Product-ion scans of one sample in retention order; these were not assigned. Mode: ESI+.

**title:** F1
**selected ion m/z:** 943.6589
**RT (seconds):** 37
m/z,Abundance
860.527,78
718.718,51
705.646,100
536.560,29
492.967,12
355.953,90
345.161,12
260.033,12

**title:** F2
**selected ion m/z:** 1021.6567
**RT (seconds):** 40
m/z,Abundance
944.994,9
943.978,100
872.811,4
805.572,17
730.768,21
630.274,20
556.830,21

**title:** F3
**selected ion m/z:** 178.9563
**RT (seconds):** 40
m/z,Abundance
147.043,38
116.007,52
101.002,100
98.959,23

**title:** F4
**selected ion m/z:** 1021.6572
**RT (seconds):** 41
m/z,Abundance
961.684,19
946.603,13
945.985,36
945.648,14
943.994,100
879.730,19
798.999,21
792.318,5
788.653,28
759.648,18
696.693,32
663.765,17
619.725,30
615.679,25
577.141,30
538.766,26
519.597,13
489.130,8
488.968,56
469.864,36
459.866,30
393.659,5
343.223,36

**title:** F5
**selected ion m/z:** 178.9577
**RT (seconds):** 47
m/z,Abundance
126.509,36
115.051,40
105.522,5
101.006,100
95.534,49

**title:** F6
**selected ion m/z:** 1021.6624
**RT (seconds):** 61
m/z,Abundance
1019.165,49
945.003,18
944.994,24
944.015,100
943.976,18
872.750,29
855.741,16
821.781,32
807.642,25
763.769,15
701.076,34
684.694,43
187.053,33
122.912,4

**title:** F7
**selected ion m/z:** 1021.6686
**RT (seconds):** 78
m/z,Abundance
953.629,32
947.015,19
946.703,25
946.305,25
944.964,48
943.997,100
926.578,22
727.780,29
595.701,23
539.621,27
455.872,48
312.708,5

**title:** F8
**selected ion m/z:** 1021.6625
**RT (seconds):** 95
m/z,Abundance
948.026,18
945.056,32
944.988,39
944.008,100
943.959,32
863.034,7
786.721,26
778.764,34
720.128,5
706.832,20
685.679,23
608.079,37
552.373,5
507.815,27
438.937,31
205.908,5

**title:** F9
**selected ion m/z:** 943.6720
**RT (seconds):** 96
m/z,Abundance
820.104,37
815.778,42
813.756,44
740.024,68
656.692,40
582.172,79
508.757,61
500.865,54
408.824,35
372.882,42
356.851,68
340.902,9
327.385,100
273.147,63
107.971,100

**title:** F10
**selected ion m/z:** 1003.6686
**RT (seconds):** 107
m/z,Abundance
992.014,34
943.997,100
824.835,31
796.542,32
792.649,19
775.778,5
757.724,35
750.652,30
746.688,40
742.180,5
741.665,39
691.256,5
608.780,34
459.693,5
187.064,26

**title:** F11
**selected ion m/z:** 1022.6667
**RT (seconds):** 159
m/z,Abundance
991.350,5
945.006,24
944.958,30
943.991,100
825.802,33
791.585,36
782.746,40
685.210,24
660.748,24
659.066,30
649.577,19
638.701,14
382.867,5

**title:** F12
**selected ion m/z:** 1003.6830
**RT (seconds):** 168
m/z,Abundance
943.986,43
943.939,70
873.867,55
869.894,100
848.339,36
825.545,93
744.047,36
737.871,80
678.791,98
645.838,36
612.740,25
572.889,43
526.712,75
364.915,11
134.999,75
107.973,86

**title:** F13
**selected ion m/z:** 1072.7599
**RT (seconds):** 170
m/z,Abundance
943.962,28
937.484,29
933.874,28
886.645,22
883.714,29
768.628,37
749.039,20
700.755,29
652.893,18
644.211,39
438.527,33
155.098,50
152.201,6
152.108,100
152.079,26
135.078,63

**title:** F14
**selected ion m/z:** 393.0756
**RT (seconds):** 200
m/z,Abundance
389.129,22
375.831,64
335.859,56
297.924,100
291.202,65
265.151,82
259.799,33
255.130,18
246.944,73
230.126,64
230.003,58
224.131,80
219.905,45
204.951,69
189.160,42
149.023,89

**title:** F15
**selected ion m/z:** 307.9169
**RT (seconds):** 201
m/z,Abundance
290.012,16
262.010,21
247.016,19
246.016,19
238.916,23
232.921,25
229.927,19
219.038,19
218.261,17
218.024,100
217.242,21
217.045,18
216.087,4
209.875,31
194.003,15
193.082,22
192.012,18
190.034,16
189.031,24
183.078,5
178.000,18
177.002,31
174.055,28
163.988,12
162.042,38
157.052,15
140.016,14
134.006,17
133.034,23
128.058,20
121.025,14
121.005,24
118.065,17
110.988,21
105.886,18

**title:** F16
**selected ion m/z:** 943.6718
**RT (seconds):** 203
m/z,Abundance
940.205,65
922.016,61
831.360,63
823.906,65
801.782,57
791.642,44
787.805,57
753.710,44
741.883,68
741.737,78
740.485,72
737.656,56
717.178,59
700.065,46
693.734,68
680.769,63
677.040,72
675.865,41
650.663,70
618.865,74
609.715,61
601.882,68
575.107,94
558.876,41
513.090,72
451.176,74
445.873,100
413.247,48
412.050,70
379.192,72
304.102,81
295.261,59
252.872,65
230.103,93
133.981,83
107.963,81

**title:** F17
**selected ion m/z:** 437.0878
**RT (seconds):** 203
m/z,Abundance
435.325,100
435.221,88
398.230,52
381.817,72
324.899,76
295.953,76
289.039,72
266.882,84
253.990,88
217.101,76

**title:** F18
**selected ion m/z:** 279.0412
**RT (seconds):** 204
m/z,Abundance
257.127,25
239.040,30
206.099,44
205.941,21
205.101,100
204.090,96
203.085,34
199.885,18
190.080,58
179.084,38
178.083,33
172.057,36
167.919,35
156.103,38
155.052,69
145.990,33
138.094,67
131.879,26
130.071,34
129.070,36
128.063,68
127.061,39
124.136,20
124.081,18
122.096,36
116.057,35
115.055,19
110.093,39
110.064,27
106.067,44
105.073,35
103.966,25
100.073,32
98.099,44
98.062,34

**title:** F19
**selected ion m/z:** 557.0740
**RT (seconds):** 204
m/z,Abundance
516.400,18
516.219,58
460.794,71
434.199,78
420.864,68
420.211,52
417.189,60
393.948,37
393.316,29
393.028,42
372.863,57
369.791,62
364.939,52
354.880,77
343.246,45
339.829,60
329.139,38
320.387,8
320.259,62
287.998,65
251.087,37
236.300,40
233.098,58
231.209,100
207.985,77
206.101,63
205.100,92
156.096,57
139.093,69
138.091,55
132.993,60
129.070,71
126.078,65
124.077,62
107.053,92

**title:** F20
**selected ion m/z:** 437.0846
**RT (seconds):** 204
m/z,Abundance
435.234,86
402.958,12
339.209,64
338.967,40
330.183,81
323.985,100
260.130,64
244.897,83
222.994,52
164.938,74

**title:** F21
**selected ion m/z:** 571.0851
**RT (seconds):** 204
m/z,Abundance
435.198,9
434.279,3
434.198,17
417.187,4
416.218,3
388.198,6
251.100,3
205.101,15
156.104,4
139.097,8
138.092,100
110.097,11
110.062,3
98.057,3
97.051,6

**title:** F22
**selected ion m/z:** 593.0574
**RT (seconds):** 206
m/z,Abundance
567.272,4
501.208,10
481.895,12
448.811,15
423.255,22
380.798,12
342.987,11
296.816,14
262.965,14
139.095,31
138.092,100
133.089,8
110.099,16
97.053,21

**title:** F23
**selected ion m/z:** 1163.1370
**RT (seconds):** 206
m/z,Abundance
1150.465,9
1122.721,10
900.639,6
757.068,7
740.756,5
677.620,8
595.269,5
594.270,20
593.435,7
593.264,40
592.054,7
583.417,4
571.290,7
571.256,5
432.953,5
421.737,7
410.710,6
390.782,7
386.365,3
345.225,6
329.128,6
240.102,7
229.086,5
160.067,8
140.099,6
139.091,16
138.091,100
110.093,8
107.113,4

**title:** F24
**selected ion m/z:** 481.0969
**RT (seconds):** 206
m/z,Abundance
462.842,30
384.364,93
365.113,55
332.109,70
328.961,38
328.936,100
324.913,20
319.864,66
312.865,88
296.192,77
292.072,63
264.892,59
249.192,46
207.113,68
205.102,91
161.136,55
147.031,98
138.092,64

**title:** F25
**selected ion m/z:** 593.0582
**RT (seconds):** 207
m/z,Abundance
530.800,19
509.225,31
452.915,32
428.191,5
415.893,26
369.975,23
353.240,19
322.653,3
242.929,16
236.052,24
230.106,45
224.996,3
139.093,34
138.089,100
121.999,21
110.097,26
110.058,23

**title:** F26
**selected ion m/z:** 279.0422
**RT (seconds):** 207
m/z,Abundance
251.106,20
238.099,29
205.136,32
205.101,100
203.083,27
201.038,17
199.989,19
193.101,24
188.955,19
178.075,19
173.056,27
172.053,22
162.991,30
158.936,29
155.050,49
138.090,27
130.080,31
129.063,22
127.049,21
124.111,26
111.083,25
106.063,26
103.053,26
101.999,8
96.957,27

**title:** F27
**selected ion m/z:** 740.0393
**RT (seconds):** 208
m/z,Abundance
713.542,42
627.440,29
593.261,33
582.159,48
569.256,35
557.304,46
508.717,25
506.838,46
475.006,6
472.656,24
468.873,19
468.839,44
459.905,33
438.766,54
434.196,32
422.224,39
420.246,54
410.242,38
384.087,34
326.864,14
279.152,100
181.081,46
179.877,27
172.060,49
171.096,42
171.057,66
156.103,76
142.936,54
138.095,49
124.114,89
101.056,39

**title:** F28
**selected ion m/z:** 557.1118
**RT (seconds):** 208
m/z,Abundance
502.729,4
472.293,3
450.466,3
435.203,4
434.528,4
434.201,10
423.221,4
422.224,5
421.217,11
420.216,100
418.302,3
375.217,11
355.920,3
350.887,3
339.253,3
313.968,3
251.101,4
225.011,4
206.107,5
205.100,11
193.145,3
139.096,6
138.090,17
133.169,4
126.122,3
125.117,5
124.112,93
123.101,3
123.021,3
105.012,3
97.102,3

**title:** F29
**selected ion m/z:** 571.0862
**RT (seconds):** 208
m/z,Abundance
569.313,14
501.454,8
459.743,10
438.453,6
435.193,14
434.198,32
429.156,17
416.185,16
389.190,10
388.182,5
380.402,14
378.871,22
377.910,19
356.889,17
333.911,16
293.029,17
280.916,13
219.097,16
205.106,18
140.094,13
138.125,14
138.090,100
108.075,15
107.074,22
97.049,17
95.068,17

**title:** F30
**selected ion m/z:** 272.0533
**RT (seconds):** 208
m/z,Abundance
251.103,40
242.880,35
211.968,34
206.118,9
205.199,6
205.096,91
204.995,40
204.103,30
203.032,23
202.086,29
193.959,33
190.078,47
179.087,37
173.066,35
172.051,26
167.025,25
165.138,16
156.096,30
155.056,36
145.064,29
142.130,23
142.083,33
141.938,4
138.098,31
129.065,41
128.068,43
125.130,39
124.114,100
124.072,29
124.017,28
123.917,8
120.081,29
115.047,19
109.089,36
105.960,36
97.969,41

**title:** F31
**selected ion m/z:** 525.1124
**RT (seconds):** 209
m/z,Abundance
458.447,73
396.211,90
388.035,10
352.018,58
348.814,69
327.076,50
312.063,75
304.918,69
239.954,48
156.947,100

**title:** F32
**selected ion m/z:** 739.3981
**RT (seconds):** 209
m/z,Abundance
708.792,5
676.114,7
569.146,8
558.325,9
558.288,6
557.294,8
520.442,7
502.024,8
476.806,9
464.758,8
455.842,6
435.188,7
434.192,9
430.022,8
421.221,9
420.212,19
342.965,6
332.088,9
296.165,10
293.939,7
290.897,5
280.146,17
279.155,100
221.081,8
205.101,9
190.131,5
187.783,12
187.236,7
185.109,8
183.103,9
182.979,11
180.100,9
164.080,12
139.100,9
138.090,19
107.967,7

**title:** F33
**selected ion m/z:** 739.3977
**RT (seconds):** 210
m/z,Abundance
704.797,13
682.339,18
646.285,12
558.312,9
556.136,10
521.083,13
512.680,7
502.948,16
474.948,15
458.728,15
457.229,13
434.201,10
423.784,11
421.203,10
420.205,27
403.206,8
401.868,12
386.866,10
372.890,15
366.827,7
343.984,14
340.853,12
293.701,14
289.178,22
284.151,11
281.086,8
280.159,19
279.153,100
270.152,10
248.072,19
188.005,18
187.007,12
185.115,19
138.090,16
124.112,14
124.061,13

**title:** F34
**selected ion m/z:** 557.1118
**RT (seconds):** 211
m/z,Abundance
551.593,7
535.313,5
489.189,6
452.992,6
435.198,6
434.189,11
422.217,5
421.217,30
420.292,5
420.218,100
384.228,7
354.401,6
352.351,6
348.888,5
347.909,5
289.141,5
282.031,5
279.194,6
233.168,6
225.842,5
205.100,16
185.028,5
174.069,6
167.031,5
165.086,6
154.093,6
139.094,5
138.092,45
129.071,10
125.117,13
124.113,75
110.100,9
108.081,7
102.960,5

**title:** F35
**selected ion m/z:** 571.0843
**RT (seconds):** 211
m/z,Abundance
569.363,26
569.316,100
552.753,22
508.265,15
459.948,19
435.217,21
434.234,18
434.188,26
434.155,20
419.106,27
401.039,24
380.003,17
366.869,19
363.966,23
338.846,26
305.134,3
270.742,28
255.108,9
225.109,13
224.948,21
222.869,23
190.930,29
161.131,16
156.108,18
140.111,27
138.091,62

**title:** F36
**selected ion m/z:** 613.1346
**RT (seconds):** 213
m/z,Abundance
611.338,59
606.397,41
605.442,22
573.147,100
569.194,55
566.927,48
480.974,64
448.538,8
423.870,58
419.216,42
397.916,70
388.849,59
353.001,52
268.872,81

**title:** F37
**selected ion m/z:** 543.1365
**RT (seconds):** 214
m/z,Abundance
541.320,5
521.737,6
480.014,5
422.207,9
421.219,54
421.120,5
420.214,100
418.209,6
417.070,6
392.381,5
381.066,5
376.237,5
375.232,6
373.124,5
370.882,4
370.813,5
362.960,5
358.368,4
330.363,6
325.085,6
320.701,5
305.732,4
287.914,5
282.215,6
266.225,4
243.817,4
203.083,5
201.128,5
173.062,5
143.894,6
140.104,4
128.981,6
125.118,5
124.113,39
107.069,4

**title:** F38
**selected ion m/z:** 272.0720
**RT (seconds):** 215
m/z,Abundance
206.103,5
205.100,18
204.093,3
203.082,5
190.075,4
142.123,5
140.106,4
129.070,5
125.115,6
124.113,100
96.080,4
95.086,5

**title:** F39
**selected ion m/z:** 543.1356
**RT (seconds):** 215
m/z,Abundance
523.584,8
493.295,12
460.494,11
441.392,9
424.476,11
422.854,8
422.223,10
421.216,41
420.216,100
415.803,7
413.278,8
374.209,8
366.937,10
364.889,10
352.085,14
337.923,10
272.947,9
265.226,12
262.213,14
257.858,9
223.208,9
222.056,10
206.098,9
205.099,9
195.030,9
158.931,10
129.065,9
125.116,12
124.111,53
96.077,11
95.013,13

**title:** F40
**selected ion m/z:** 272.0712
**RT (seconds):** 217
m/z,Abundance
234.943,37
206.098,42
205.107,32
204.096,41
202.077,40
194.972,38
190.125,13
190.076,31
189.073,34
173.061,28
165.071,40
159.061,39
156.980,22
148.048,37
134.939,36
134.036,40
129.076,48
128.061,33
127.051,42
126.015,26
125.112,52
124.114,100
97.920,39
96.081,36

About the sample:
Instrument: maXis
Study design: A library of natural product phytochemical standards was analysed by LC-MS/MS to build spectral library entries. Each well holds a pooled mixture of compounds from one library plate row, with no biological comparison.
Method: Bruker maXis qTOF, C18, positive ESI, data-dependent MS/MS
Material: BELLADONNINE
Extract: methanol
Run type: standard
Title: Pretwick Phytochemical Library (NIH)
